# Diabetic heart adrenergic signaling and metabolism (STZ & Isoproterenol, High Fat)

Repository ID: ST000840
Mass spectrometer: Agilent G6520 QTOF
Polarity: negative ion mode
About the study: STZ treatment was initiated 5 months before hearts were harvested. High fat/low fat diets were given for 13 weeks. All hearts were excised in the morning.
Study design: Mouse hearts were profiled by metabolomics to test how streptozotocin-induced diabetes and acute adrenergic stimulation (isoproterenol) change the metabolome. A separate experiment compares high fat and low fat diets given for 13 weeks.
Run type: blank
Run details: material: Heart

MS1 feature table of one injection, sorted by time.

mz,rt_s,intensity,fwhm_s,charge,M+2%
474.706,784,2.2e3,45,-,-
354.764,784,1.8e3,35,-,-
538.686,785,2.2e3,16,-,-
586.682,785,1.5e3,61,-,-
336.795,786,3.3e3,113,-,-
110.892,786,2.3e3,119,-,-
432.717,786,1.6e3,55,-,-
490.677,786,1.4e3,72,-,-
172.944,788,2.9e3,25,-,-
132.931,789,2.7e3,129,-,-
414.749,789,1.7e3,68,-,-
368.739,789,1.4e3,41,-,-
466.749,791,1.6e3,33,-,-
416.745,792,3.4e3,23,-,-
350.772,792,2.4e3,70,-,-
392.766,792,1.6e3,62,-,-
222.875,795,4.7e3,151,-,-
538.682,795,2.2e3,26,-,-
108.895,797,2.7e3,131,-,-
410.728,797,1.5e3,79,-,-
262.942,797,1.4e3,9,-,-
238.850,798,2.8e3,43,-,-
196.902,798,1.9e3,18,-,-
360.799,798,1.4e3,12,-,-
418.744,799,2.0e3,70,-,-
114.919,799,1.6e3,144,-,-
113.017,799,1.5e3,8,-,-
432.793,800,2.1e3,17,-,-
296.806,802,2.9e3,88,-,-
282.086,803,4.5e3,15,1,-
547.754,803,1.7e3,32,2,-
175.034,805,4.9e3,410,-,-
302.875,806,3.0e3,20,-,-
259.117,806,2.0e3,14,-,-
264.920,808,2.3e3,13,-,-
358.831,808,2.0e3,6,-,-
464.802,808,1.7e3,9,-,-
166.004,808,4.3e3,12,-,-
164.996,808,3.7e3,11,-,-
286.966,808,3.4e3,12,-,-
300.878,808,2.6e3,15,-,-
228.983,808,2.5e3,15,-,-
284.906,808,2.3e3,14,-,-
182.022,808,2.2e3,18,-,-
340.872,808,1.5e3,11,-,-
96.014,809,5.0e3,14,-,-
416.951,809,2.3e3,9,1,-
364.856,809,2.0e3,12,-,-
266.939,809,2.0e3,11,-,-
282.912,809,1.9e3,12,-,-
394.970,809,1.8e3,8,1,-
286.899,809,1.6e3,15,-,-
410.945,809,1.6e3,9,-,-
326.898,810,6.1e3,12,1,19
262.926,810,5.7e3,15,-,-
260.929,810,5.2e3,13,-,-
342.868,810,4.5e3,13,-,-
310.926,810,3.6e3,12,-,-
246.951,810,3.2e3,13,-,-
169.016,810,3.1e3,11,-,-
394.972,810,2.4e3,11,1,-
270.993,810,2.0e3,12,-,-
302.933,810,1.8e3,13,-,-
139.017,810,1.5e3,14,-,-
278.896,811,3.0e3,12,-,-
432.927,811,2.9e3,12,1,-
416.804,811,1.5e3,9,-,-
224.968,812,3.2e3,11,-,-
358.835,812,2.1e3,10,-,-
226.963,812,1.5e3,7,-,-
69.005,813,2.5e3,14,-,-
238.854,814,2.2e3,16,-,-
180.938,817,2.3e3,8,-,-
358.790,819,3.0e3,7,-,-
169.977,820,2.7e3,12,-,-
154.003,821,3.3e3,12,-,-
255.222,821,1.6e3,20,-,-
225.975,826,3.3e3,13,-,-
363.886,826,2.7e3,12,-,-
419.849,826,1.5e3,11,-,-
485.820,826,1.5e3,15,-,-
489.255,826,1.5e3,21,-,-
265.991,827,3.3e3,12,-,-
411.888,827,2.8e3,13,-,-
361.891,827,2.4e3,14,-,-
379.859,827,2.1e3,7,-,-
281.958,827,1.9e3,14,-,-
259.920,827,1.6e3,14,-,-
448.935,827,1.5e3,7,-,-
443.837,827,1.5e3,11,-,-
365.881,827,1.5e3,10,-,-
223.983,828,5.9e3,12,-,-
289.953,828,5.8e3,13,-,-
390.976,828,4.4e3,9,-,-
331.041,828,4.1e3,10,-,-
353.021,828,3.7e3,11,-,-
315.068,828,3.7e3,9,1,-
375.003,828,3.6e3,10,-,-
239.956,828,3.3e3,13,-,-
208.011,828,2.8e3,13,-,-
427.863,828,2.5e3,13,-,-
406.950,828,2.1e3,10,-,-
347.912,828,1.8e3,10,-,-
337.048,828,1.6e3,8,-,-
250.018,828,1.6e3,16,-,-
241.949,829,5.5e3,13,-,-
345.918,829,2.9e3,13,-,-
257.922,829,2.9e3,13,-,-
203.993,829,2.6e3,14,-,-
368.994,829,2.6e3,9,-,-
281.953,829,2.3e3,12,-,-
273.980,829,2.2e3,12,-,-
243.945,829,2.1e3,13,-,-
487.262,829,1.7e3,21,-,-
297.912,829,1.6e3,13,-,-
307.924,829,1.5e3,8,-,-
321.901,830,2.6e3,14,-,-
329.945,830,1.6e3,12,-,-
467.852,830,1.4e3,14,-,-
503.256,831,1.8e3,21,-,-
260.010,834,2.3e3,13,-,-
245.103,834,2.0e3,11,-,-
302.869,835,1.7e3,38,-,-
238.852,836,2.8e3,64,-,-
448.771,837,2.6e3,57,-,-
318.832,837,2.3e3,15,-,-
360.792,838,1.6e3,16,-,-
344.808,840,1.6e3,19,-,-
480.721,842,2.0e3,16,-,-
156.904,842,1.6e3,110,-,-
416.745,843,2.2e3,58,-,-
154.911,844,5.7e3,77,-,-
344.811,844,1.7e3,43,-,-
318.831,845,2.2e3,56,-,-
432.792,845,1.8e3,52,-,-
60.989,846,1.8e3,74,-,-
464.747,847,2.5e3,57,-,-
458.729,847,1.4e3,8,-,-
140.931,849,1.9e3,140,-,-
366.828,851,2.0e3,66,-,-
539.410,855,4.9e3,68,-,-
591.441,856,5.5e3,56,1,-
594.459,858,5.6e3,57,-,-
540.414,859,1.9e3,54,-,-
253.039,859,1.8e3,13,-,-
511.383,860,1.6e3,9,-,-
573.430,868,4.8e3,56,1,-
154.913,870,5.0e3,23,-,-
285.029,870,1.5e3,55,-,-
247.077,872,1.5e3,14,-,-
596.474,875,2.3e3,139,-,-
279.602,876,2.4e3,15,2,-
154.907,877,4.3e3,45,-,-
575.444,878,2.0e3,141,-,-
238.854,879,1.7e3,22,-,-
274.092,880,4.1e3,13,1,-
433.278,882,1.7e3,51,-,-
397.045,884,1.8e3,17,-,-
509.364,894,1.8e3,49,-,-
300.002,894,1.7e3,42,-,-
280.609,896,2.9e3,15,2,-
493.368,898,3.0e3,55,-,-
595.470,900,5.8e3,136,-,-
154.934,900,3.1e3,45,-,-
473.342,902,2.4e3,53,-,-
481.335,903,1.7e3,25,-,-
446.317,906,3.0e3,43,-,-
483.349,909,2.1e3,32,1,-
483.346,910,1.9e3,47,-,-
439.324,912,2.0e3,59,-,-
487.268,912,1.9e3,37,-,-
463.323,913,3.3e3,57,-,-
239.069,917,2.7e3,18,-,-
466.342,917,1.8e3,63,-,-
535.378,919,2.1e3,81,1,-
461.292,920,1.5e3,12,-,-
511.378,922,2.2e3,81,-,-
465.339,924,4.6e3,70,-,-
983.965,925,1.9e3,282,-,-
518.371,930,1.8e3,47,-,-
233.064,931,2.4e3,26,-,-
255.039,933,3.4e3,21,1,-
215.055,933,3.3e3,24,-,-
433.282,933,2.1e3,44,-,-
517.369,935,4.2e3,46,-,-
285.987,939,3.2e3,26,-,-
154.933,939,3.2e3,6,-,-
437.310,939,2.0e3,49,1,-
271.017,940,1.8e3,24,-,-
222.879,942,1.6e3,34,-,-
489.260,944,1.5e3,60,-,-
495.383,952,1.6e3,106,-,-
807.963,953,2.2e3,267,-,-
255.112,954,2.3e3,13,-,-
419.299,954,1.8e3,30,-,-
510.233,955,3.5e3,11,1,23
463.323,955,2.6e3,13,-,-
491.353,956,2.3e3,109,-,-
254.611,957,6.5e3,11,-,-
433.289,957,2.7e3,30,-,-
391.269,958,5.1e3,14,1,-
453.307,958,2.1e3,16,1,-
449.114,959,1.4e3,11,-,-
351.149,960,3.0e3,12,1,19
684.538,960,1.7e3,9,1,-
180.940,961,1.5e3,28,-,-
448.331,962,1.9e3,61,-,-
246.063,963,6.1e3,10,2,-
231.929,963,1.6e3,15,-,-
489.336,964,3.5e3,17,-,-
519.384,964,3.0e3,93,1,-
421.314,965,2.2e3,32,-,-
447.329,967,6.1e3,60,-,-
140.003,970,2.4e3,13,-,-
521.400,971,1.6e3,41,1,-
423.328,971,1.6e3,28,-,-
1081.988,973,1.7e3,14,2,-
236.850,976,1.8e3,31,-,-
449.342,978,3.4e3,50,-,-
512.250,978,2.8e3,22,-,-
255.619,981,3.7e3,21,-,-
425.346,989,2.3e3,42,1,-
507.207,994,1.6e3,21,1,-
258.909,995,1.5e3,67,-,-
365.254,998,2.8e3,22,-,-
943.967,1000,1.9e3,21,2,-
937.974,1008,1.8e3,297,-,-
983.966,1012,1.5e3,112,-,-
407.266,1023,2.2e3,85,-,-
172.948,1044,5.8e3,154,-,-
116.953,1046,1.9e3,25,-,-
198.944,1046,1.5e3,90,-,-
154.937,1048,4.7e3,113,1,-
489.259,1048,1.7e3,101,-,-
136.928,1049,1.5e3,103,-,-
134.887,1049,1.4e3,98,-,-
258.908,1052,1.5e3,47,-,-
528.243,1056,2.2e3,26,-,-
461.256,1057,1.6e3,53,-,-
433.279,1058,2.8e3,92,1,-
407.263,1058,2.5e3,36,-,-
487.266,1059,2.9e3,134,-,-
232.912,1060,4.7e3,43,-,-
472.934,1062,3.3e3,6,1,-
456.958,1062,2.5e3,7,-,-
488.909,1062,2.2e3,6,-,-
217.074,1062,1.7e3,8,-,-
424.937,1063,2.3e3,10,-,-
263.615,1063,2.1e3,27,-,-
740.961,1064,4.7e3,12,1,16
384.971,1064,3.6e3,14,-,-
484.939,1064,2.8e3,11,-,-
756.934,1064,2.5e3,10,1,-
448.968,1064,2.2e3,21,-,-
422.935,1064,1.8e3,65,-,-
534.987,1065,3.3e3,11,2,-
724.986,1065,3.2e3,65,-,-
527.002,1065,3.0e3,14,-,-
251.968,1065,1.6e3,18,-,-
542.973,1065,1.5e3,10,2,-
689.013,1067,4.3e3,14,2,-
213.010,1067,3.6e3,51,-,-
1070.982,1067,3.4e3,43,-,-
347.990,1067,3.1e3,11,2,-
1086.955,1067,3.1e3,13,1,28
692.013,1067,2.6e3,16,2,-
854.026,1067,2.6e3,11,2,-
227.972,1067,2.1e3,11,-,-
531.983,1067,2.0e3,10,2,-
228.981,1067,1.7e3,5,-,-
678.020,1068,6.3e3,42,2,-
1064.975,1068,4.8e3,33,1,23
700.990,1068,4.5e3,18,-,-
993.068,1068,4.2e3,33,1,-
835.049,1068,3.9e3,10,2,-
681.525,1068,2.9e3,41,-,-
354.990,1068,2.8e3,62,-,-
865.015,1068,2.4e3,10,2,-
1000.064,1068,2.0e3,24,2,-
156.972,1068,1.7e3,42,-,-
707.991,1068,1.5e3,11,-,-
824.058,1069,5.5e3,9,2,-
734.950,1069,5.4e3,54,1,21
187.062,1069,5.1e3,30,-,-
183.983,1069,4.8e3,57,-,-
846.038,1069,3.7e3,11,2,-
496.027,1069,2.4e3,12,2,-
660.544,1069,2.3e3,12,1,-
857.029,1069,2.2e3,12,2,-
229.071,1069,2.1e3,35,-,-
989.577,1069,1.9e3,11,-,-
195.982,1069,1.9e3,11,-,-
524.994,1069,1.8e3,9,-,-
141.974,1069,1.6e3,53,-,-
203.093,1070,6.0e3,47,-,-
241.037,1070,4.2e3,56,-,-
139.995,1070,2.9e3,44,-,-
567.065,1070,2.4e3,8,-,-
660.270,1070,1.9e3,34,-,-
228.984,1070,1.8e3,42,-,-
507.016,1070,1.7e3,15,2,-
259.050,1070,1.5e3,9,-,-
332.018,1071,4.1e3,56,-,-
125.980,1071,3.0e3,48,-,-
210.995,1071,2.8e3,44,-,-
143.074,1071,2.6e3,46,-,-
195.033,1071,2.2e3,54,-,-
171.068,1071,1.9e3,14,-,-
248.083,1071,1.8e3,23,-,-
370.977,1071,1.6e3,11,-,-
164.504,1072,4.2e3,42,-,-
334.012,1072,2.9e3,58,-,-
189.077,1072,2.4e3,48,-,-
672.032,1072,2.2e3,22,-,-
1055.007,1072,1.9e3,42,-,-
225.012,1072,1.8e3,7,-,-
1011.555,1072,1.5e3,17,-,-
621.098,1072,1.5e3,56,-,-
168.965,1073,2.7e3,23,-,-
1015.046,1073,2.5e3,28,-,-
705.002,1073,2.3e3,55,-,-
539.228,1073,2.1e3,10,-,-
198.000,1073,1.7e3,14,-,-
827.058,1073,1.5e3,23,-,-
816.068,1073,1.4e3,15,2,-
662.546,1074,2.8e3,24,1,-
410.996,1074,1.6e3,21,-,-
165.002,1074,1.5e3,18,-,-
497.031,1075,4.1e3,26,2,-
647.064,1075,4.0e3,19,1,76
145.089,1075,2.7e3,46,-,-
110.003,1075,1.8e3,16,-,-
257.014,1075,1.7e3,38,-,-
673.536,1075,1.5e3,14,1,-
486.042,1076,6.5e3,23,2,-
352.999,1076,4.6e3,66,1,-
687.027,1076,4.2e3,26,1,-
295.029,1076,3.0e3,18,-,-
268.035,1076,2.4e3,19,-,-
668.044,1076,2.1e3,28,-,-
654.057,1076,2.0e3,12,2,-
227.040,1076,1.5e3,14,-,-
957.112,1077,5.3e3,14,1,45
311.208,1077,4.5e3,15,-,-
1017.051,1077,3.4e3,19,1,-
156.013,1077,3.3e3,15,2,-
979.096,1077,2.5e3,12,-,-
223.044,1078,6.5e3,21,-,-
243.017,1078,3.2e3,59,-,-
673.037,1078,2.6e3,27,-,-
487.042,1078,2.3e3,23,2,-
195.983,1078,2.1e3,56,-,-
294.079,1078,2.0e3,19,-,-
157.089,1079,5.7e3,47,-,-
269.035,1079,3.8e3,8,-,-
658.543,1079,2.8e3,19,-,-
1003.064,1079,1.5e3,22,-,-
212.014,1080,2.1e3,26,-,-
1019.032,1081,4.7e3,22,1,-
1043.000,1081,2.4e3,24,-,-
701.998,1081,1.4e3,27,-,-
988.069,1082,5.7e3,17,-,-
677.522,1082,3.9e3,24,-,-
680.022,1082,3.8e3,21,-,-
240.027,1082,2.9e3,54,-,-
1010.042,1082,2.6e3,16,-,-
255.011,1082,2.5e3,8,-,-
201.077,1082,2.4e3,28,-,-
311.651,1082,2.2e3,12,-,-
512.508,1082,1.8e3,28,-,-
1063.977,1083,4.0e3,23,-,-
717.979,1083,3.4e3,32,-,-
325.981,1083,2.9e3,21,-,-
255.002,1083,2.6e3,13,-,-
300.002,1083,2.5e3,23,-,-
1056.982,1083,1.7e3,18,1,-
688.514,1083,1.6e3,26,-,-
1048.004,1084,2.9e3,24,-,-
624.316,1084,2.7e3,13,1,-
226.977,1084,2.4e3,23,-,-
227.980,1084,2.2e3,16,-,-
251.972,1084,1.5e3,9,-,-
233.066,1085,2.5e3,46,-,-
712.975,1085,2.2e3,26,1,-
710.979,1085,2.0e3,20,-,-
669.533,1085,1.6e3,23,-,-
733.953,1086,2.9e3,31,-,-
1041.008,1086,1.8e3,26,-,-
1079.951,1086,1.7e3,29,-,-
114.049,1086,1.5e3,45,-,-
1041.998,1087,5.9e3,27,-,-
256.007,1087,4.4e3,31,-,-
501.518,1087,2.3e3,28,-,-
286.025,1087,1.5e3,40,-,-
704.006,1088,4.1e3,60,-,-
268.031,1088,1.5e3,9,-,-
174.032,1089,1.8e3,12,-,-
237.006,1090,1.7e3,12,-,-
248.084,1090,1.6e3,26,-,-
167.000,1091,2.0e3,12,-,-
